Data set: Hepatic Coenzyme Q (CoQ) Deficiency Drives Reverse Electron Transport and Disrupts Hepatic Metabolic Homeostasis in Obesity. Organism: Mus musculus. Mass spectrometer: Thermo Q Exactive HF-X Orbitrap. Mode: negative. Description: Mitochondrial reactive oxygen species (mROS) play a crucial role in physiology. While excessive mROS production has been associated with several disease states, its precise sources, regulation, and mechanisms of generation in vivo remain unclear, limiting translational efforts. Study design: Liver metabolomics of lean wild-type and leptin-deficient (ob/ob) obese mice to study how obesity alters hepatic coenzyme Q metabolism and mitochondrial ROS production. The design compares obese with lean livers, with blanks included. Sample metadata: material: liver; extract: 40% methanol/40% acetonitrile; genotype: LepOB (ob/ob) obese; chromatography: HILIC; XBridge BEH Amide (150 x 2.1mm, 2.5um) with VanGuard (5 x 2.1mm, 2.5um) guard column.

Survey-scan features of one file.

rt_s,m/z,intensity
379,614.986,4.6e4
379,82.003,4.1e4
379,166.984,4.1e4
379,422.998,3.7e4
379,696.990,3.5e4
379,283.029,3.4e4
379,132.952,2.4e4
379,131.071,2.3e4
380,216.924,5.7e4
380,192.879,5.4e4
380,568.977,3.2e4
380,302.999,2.9e4
380,340.994,2.1e4
380,190.036,1.9e4
380,166.044,1.5e4
381,125.900,1.9e5
381,141.047,1.6e5
381,116.918,1.6e5
381,328.984,1.5e5
381,98.907,1.2e5
381,142.996,9.1e4
381,450.980,6.6e4
381,100.905,5.3e4
381,194.875,5.2e4
381,84.009,3.5e4
381,204.968,3.5e4
381,129.889,2.7e4
381,516.951,2.7e4
382,76.970,1.3e5
382,137.918,1.1e5
382,173.958,9.5e4
382,368.977,7.2e4
382,232.979,6.1e4
382,97.976,4.6e4
382,334.050,3.9e4
382,252.047,3.8e4
384,129.019,1.2e5
384,145.014,7.1e4
384,128.033,6.5e4
384,199.070,5.2e4
384,328.033,4.3e4
384,256.809,3.9e4
384,172.023,2.7e4
384,292.039,2.3e4
385,179.056,1.9e5
385,121.030,1.8e5
385,155.874,1.4e5
385,143.916,1.2e5
385,246.030,8.3e4
385,182.922,7.3e4
385,239.970,7.1e4
385,178.816,6.5e4
385,99.926,5.8e4
385,273.886,5.6e4
385,236.971,5.1e4
385,116.900,4.9e4
385,144.006,4.1e4
385,410.036,3.5e4
385,241.968,3.4e4
385,258.806,2.3e4
385,209.983,2.3e4
385,216.944,2.1e4
385,132.784,2.1e4
385,134.808,2.0e4
385,144.916,1.8e4
385,132.924,1.7e4
385,396.983,1.6e4
385,205.851,1.6e4
386,191.020,1.9e5
386,180.924,1.5e5
386,147.030,1.2e5
386,87.009,8.7e4
386,183.028,5.0e4
386,159.078,4.8e4
386,144.078,4.4e4
386,302.122,4.0e4
386,181.917,4.0e4
386,144.976,3.9e4
386,132.840,3.8e4
386,134.894,3.8e4
386,132.896,3.6e4
386,161.885,2.9e4
386,96.977,2.5e4
386,102.056,2.4e4
388,338.999,9.6e4
388,159.887,9.2e4
388,374.992,8.0e4
388,486.974,4.0e4
388,330.663,3.8e4
388,334.658,2.2e4
388,414.985,2.0e4
388,255.771,2.0e4
388,253.773,1.7e4
388,130.088,1.5e4
389,238.757,8.2e4
389,404.971,5.1e4
389,332.660,3.9e4
389,214.798,3.8e4
389,262.955,2.4e4
389,314.980,1.8e4
389,247.047,1.6e4
389,216.827,1.5e4
389,163.882,1.5e4
390,182.922,5.8e4
390,327.046,3.0e4
390,254.811,2.9e4
391,256.996,1.4e5
391,217.061,2.3e4
391,178.980,1.8e4
393,116.973,4.6e4
393,180.943,4.4e4
394,132.067,4.0e4
394,332.982,2.1e4
394,259.130,2.1e4
395,116.072,1.7e5
395,198.075,3.6e4
395,127.051,3.0e4
396,181.917,5.1e4
396,236.953,2.8e4
396,180.935,2.6e4
396,254.961,2.5e4
396,216.796,1.9e4
398,337.078,1.8e4
399,217.033,4.1e4
399,141.078,2.0e4
399,212.054,1.7e4
400,130.051,8.5e4
400,362.960,5.5e4
402,115.004,9.2e4
402,99.972,7.7e4
403,177.041,6.9e4
404,88.040,1.0e5
405,76.970,1.2e5
405,195.906,4.5e4
405,444.963,3.9e4
405,468.924,2.9e4
405,201.113,1.5e4
407,90.971,9.1e4
407,322.967,7.9e4
407,240.964,7.6e4
407,117.929,5.2e4
407,173.093,4.8e4
407,194.951,3.0e4
407,302.948,2.7e4
407,114.934,2.4e4
407,510.935,2.3e4
407,326.909,2.2e4
407,516.952,2.1e4
407,182.013,1.9e4
407,105.019,1.7e4
408,214.833,1.9e4
408,192.912,1.6e4
409,217.033,1.8e5
409,413.091,1.1e5
409,78.966,4.4e4
409,359.057,4.1e4
409,316.994,3.6e4
409,194.379,3.0e4
409,195.727,2.9e4
409,280.029,2.8e4
409,369.016,2.3e4
409,353.040,2.3e4
409,321.018,2.3e4
409,272.883,2.1e4
409,118.927,1.8e4
410,177.041,1.9e5
410,277.054,1.4e5
410,294.947,1.3e5
410,87.045,1.1e5
410,277.974,8.4e4
410,299.036,7.2e4
410,296.944,3.3e4
410,122.022,2.7e4
410,375.022,2.1e4
410,526.966,2.0e4
410,448.989,2.0e4
410,381.039,1.7e4
410,185.155,1.6e4
410,200.893,1.6e4
412,483.133,1.6e5
412,450.985,1.5e5
412,423.112,1.2e5
412,195.100,8.6e4
412,176.984,5.8e4
412,166.018,5.7e4
412,368.063,5.4e4
412,445.094,4.4e4
412,276.875,4.0e4
412,308.042,3.4e4
412,587.118,2.3e4
412,363.091,2.2e4
412,274.879,2.2e4
412,352.856,2.1e4
412,375.004,1.9e4
412,212.835,1.9e4
412,196.901,1.9e4
413,260.952,1.1e5
413,404.105,8.5e4
413,374.860,8.0e4
413,505.115,6.4e4
